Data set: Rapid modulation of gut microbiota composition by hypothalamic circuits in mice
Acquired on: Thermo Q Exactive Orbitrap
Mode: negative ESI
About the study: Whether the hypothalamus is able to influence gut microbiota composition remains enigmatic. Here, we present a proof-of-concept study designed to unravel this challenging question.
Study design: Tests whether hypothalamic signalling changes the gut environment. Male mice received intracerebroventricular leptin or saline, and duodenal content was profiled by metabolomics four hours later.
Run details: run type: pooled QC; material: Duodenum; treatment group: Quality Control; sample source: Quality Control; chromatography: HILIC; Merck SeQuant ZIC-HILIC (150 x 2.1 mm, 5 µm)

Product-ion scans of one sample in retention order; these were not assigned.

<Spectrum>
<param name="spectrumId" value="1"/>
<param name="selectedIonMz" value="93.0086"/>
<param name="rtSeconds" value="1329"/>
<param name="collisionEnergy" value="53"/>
<mz>71.384 62.586</mz>
<rel_int>100 89</rel_int>
</Spectrum>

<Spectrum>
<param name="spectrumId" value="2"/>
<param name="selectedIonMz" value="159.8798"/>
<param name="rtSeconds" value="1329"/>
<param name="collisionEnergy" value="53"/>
<mz>141.870 159.880 61.988 91.993 69.012</mz>
<rel_int>100 90 63 46 16</rel_int>
</Spectrum>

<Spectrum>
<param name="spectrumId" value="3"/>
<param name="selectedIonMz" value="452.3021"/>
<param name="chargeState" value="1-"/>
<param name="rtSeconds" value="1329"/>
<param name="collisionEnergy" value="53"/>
<mz>91.992 170.053 333.890 165.089</mz>
<rel_int>100 84 80 73</rel_int>
</Spectrum>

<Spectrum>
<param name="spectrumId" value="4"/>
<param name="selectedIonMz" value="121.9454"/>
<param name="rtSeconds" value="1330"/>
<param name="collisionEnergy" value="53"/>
<mz>61.988 91.992 77.013 66.342 94.476 68.813 62.574 80.252 61.334 59.332</mz>
<rel_int>100 17 15 14 14 14 13 13 12 12</rel_int>
</Spectrum>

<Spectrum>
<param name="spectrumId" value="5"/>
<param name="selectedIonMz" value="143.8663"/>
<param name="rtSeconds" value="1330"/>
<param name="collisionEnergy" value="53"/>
<mz>91.992 61.160 81.135 99.626 129.377 86.067 59.578</mz>
<rel_int>100 46 45 43 42 40 38</rel_int>
</Spectrum>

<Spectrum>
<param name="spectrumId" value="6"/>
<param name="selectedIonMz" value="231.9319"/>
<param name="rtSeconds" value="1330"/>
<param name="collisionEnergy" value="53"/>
<mz>61.988 91.990 149.901 95.963 99.927</mz>
<rel_int>100 29 24 21 19</rel_int>
</Spectrum>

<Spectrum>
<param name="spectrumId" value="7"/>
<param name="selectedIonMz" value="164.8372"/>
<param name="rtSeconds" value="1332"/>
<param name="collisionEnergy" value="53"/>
<mz>164.837 91.991 78.960 161.898 96.961 80.060</mz>
<rel_int>100 13 10 8 7 7</rel_int>
</Spectrum>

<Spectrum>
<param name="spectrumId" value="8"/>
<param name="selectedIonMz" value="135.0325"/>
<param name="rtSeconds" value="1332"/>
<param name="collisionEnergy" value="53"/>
<mz>92.026 135.033 65.015 89.025 66.010 70.975</mz>
<rel_int>100 78 42 22 16 7</rel_int>
</Spectrum>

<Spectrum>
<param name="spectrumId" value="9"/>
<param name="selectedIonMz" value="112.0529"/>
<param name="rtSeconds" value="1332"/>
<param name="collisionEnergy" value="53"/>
<mz>112.053 91.989 91.994 75.876</mz>
<rel_int>100 19 15 11</rel_int>
</Spectrum>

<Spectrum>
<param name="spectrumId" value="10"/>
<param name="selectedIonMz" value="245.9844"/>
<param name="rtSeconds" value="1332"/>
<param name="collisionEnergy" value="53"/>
<mz>61.988</mz>
<rel_int>100</rel_int>
</Spectrum>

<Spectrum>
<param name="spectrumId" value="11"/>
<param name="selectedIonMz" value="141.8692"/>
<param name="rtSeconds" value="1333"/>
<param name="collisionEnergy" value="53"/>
<mz>68.518 91.992 68.521</mz>
<rel_int>100 99 84</rel_int>
</Spectrum>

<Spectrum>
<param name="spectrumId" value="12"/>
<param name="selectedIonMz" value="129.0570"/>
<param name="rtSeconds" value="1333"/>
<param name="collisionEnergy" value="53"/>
<mz>84.944 91.990 112.200 50.398 66.262 74.498 65.593</mz>
<rel_int>100 35 28 24 23 22 21</rel_int>
</Spectrum>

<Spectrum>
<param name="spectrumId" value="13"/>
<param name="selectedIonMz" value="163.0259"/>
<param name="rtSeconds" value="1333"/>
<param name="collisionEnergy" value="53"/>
<mz>61.988 91.992 93.865 118.156 50.909</mz>
<rel_int>100 30 25 22 18</rel_int>
</Spectrum>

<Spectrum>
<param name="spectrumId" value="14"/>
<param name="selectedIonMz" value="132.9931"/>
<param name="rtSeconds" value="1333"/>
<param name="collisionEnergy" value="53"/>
<mz>68.996 71.014 115.005 98.983 91.993 112.987 65.975</mz>
<rel_int>100 48 44 39 39 35 29</rel_int>
</Spectrum>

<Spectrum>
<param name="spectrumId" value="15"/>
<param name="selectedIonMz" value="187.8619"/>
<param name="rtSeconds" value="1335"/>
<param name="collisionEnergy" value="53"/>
<mz>61.988 141.869 159.880 187.863</mz>
<rel_int>100 62 43 6</rel_int>
</Spectrum>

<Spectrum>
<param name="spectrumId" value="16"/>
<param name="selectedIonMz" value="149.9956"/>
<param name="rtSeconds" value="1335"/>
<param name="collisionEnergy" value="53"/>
<mz>71.325 79.457 89.004 64.062 84.180</mz>
<rel_int>100 99 97 97 95</rel_int>
</Spectrum>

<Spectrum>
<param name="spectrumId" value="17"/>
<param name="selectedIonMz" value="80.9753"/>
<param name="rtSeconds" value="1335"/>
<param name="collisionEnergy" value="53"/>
<mz>72.801 75.187 63.140 56.300 62.588</mz>
<rel_int>100 95 89 87 86</rel_int>
</Spectrum>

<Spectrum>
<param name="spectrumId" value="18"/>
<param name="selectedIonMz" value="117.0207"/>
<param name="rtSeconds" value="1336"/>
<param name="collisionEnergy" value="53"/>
<mz>73.030 117.021 86.997 99.927</mz>
<rel_int>100 32 12 12</rel_int>
</Spectrum>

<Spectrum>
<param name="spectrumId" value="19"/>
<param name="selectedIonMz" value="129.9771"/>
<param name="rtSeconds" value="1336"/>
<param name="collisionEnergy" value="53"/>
<mz>61.988 91.989</mz>
<rel_int>100 6</rel_int>
</Spectrum>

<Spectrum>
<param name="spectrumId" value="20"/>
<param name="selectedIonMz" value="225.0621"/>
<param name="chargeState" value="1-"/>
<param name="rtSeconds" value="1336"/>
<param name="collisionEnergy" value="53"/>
<mz>91.991 104.929 61.988 127.030 73.020 75.943</mz>
<rel_int>100 85 83 51 44 41</rel_int>
</Spectrum>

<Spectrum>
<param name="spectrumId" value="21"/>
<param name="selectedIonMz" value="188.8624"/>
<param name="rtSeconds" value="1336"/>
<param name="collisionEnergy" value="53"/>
<mz>61.988 142.870 124.893 160.881 50.913 50.916</mz>
<rel_int>100 30 19 16 12 11</rel_int>
</Spectrum>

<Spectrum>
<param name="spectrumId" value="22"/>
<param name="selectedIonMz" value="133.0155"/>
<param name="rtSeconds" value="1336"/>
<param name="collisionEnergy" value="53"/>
<mz>68.996 71.014 115.005 116.083</mz>
<rel_int>100 36 22 18</rel_int>
</Spectrum>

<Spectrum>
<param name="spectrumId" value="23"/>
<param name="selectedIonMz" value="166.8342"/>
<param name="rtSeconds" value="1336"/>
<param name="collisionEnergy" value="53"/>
<mz>166.835 91.991 68.996 96.046 114.876 55.974</mz>
<rel_int>100 92 70 50 46 39</rel_int>
</Spectrum>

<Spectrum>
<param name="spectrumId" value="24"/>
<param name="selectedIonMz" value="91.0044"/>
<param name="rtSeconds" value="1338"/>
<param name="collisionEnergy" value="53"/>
<mz>88.412 62.861 50.619</mz>
<rel_int>100 97 78</rel_int>
</Spectrum>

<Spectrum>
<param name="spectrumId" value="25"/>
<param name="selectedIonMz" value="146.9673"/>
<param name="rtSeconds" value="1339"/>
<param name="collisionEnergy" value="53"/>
<mz>61.988</mz>
<rel_int>100</rel_int>
</Spectrum>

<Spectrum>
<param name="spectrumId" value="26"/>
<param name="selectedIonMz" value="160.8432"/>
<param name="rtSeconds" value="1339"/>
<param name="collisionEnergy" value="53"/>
<mz>160.843 91.992 100.935 157.692</mz>
<rel_int>100 5 2 2</rel_int>
</Spectrum>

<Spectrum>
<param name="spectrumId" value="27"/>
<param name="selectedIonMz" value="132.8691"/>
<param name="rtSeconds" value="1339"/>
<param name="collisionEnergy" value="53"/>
<mz>132.869 68.996 115.005 102.068 122.952 76.069 58.988 51.921</mz>
<rel_int>100 48 23 14 14 13 12 11</rel_int>
</Spectrum>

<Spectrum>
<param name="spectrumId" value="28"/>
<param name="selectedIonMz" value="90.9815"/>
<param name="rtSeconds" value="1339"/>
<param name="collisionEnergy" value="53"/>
<mz>79.230 79.731 79.316 60.489</mz>
<rel_int>100 97 73 69</rel_int>
</Spectrum>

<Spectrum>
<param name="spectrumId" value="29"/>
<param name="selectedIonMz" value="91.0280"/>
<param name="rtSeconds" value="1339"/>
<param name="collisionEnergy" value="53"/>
<mz>79.362 54.264</mz>
<rel_int>100 99</rel_int>
</Spectrum>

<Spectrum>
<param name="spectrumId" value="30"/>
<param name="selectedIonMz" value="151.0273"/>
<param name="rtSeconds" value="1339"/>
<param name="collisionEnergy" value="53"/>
<mz>91.992 108.022 151.027 86.879 87.964 128.010 66.885</mz>
<rel_int>100 86 79 34 33 31 27</rel_int>
</Spectrum>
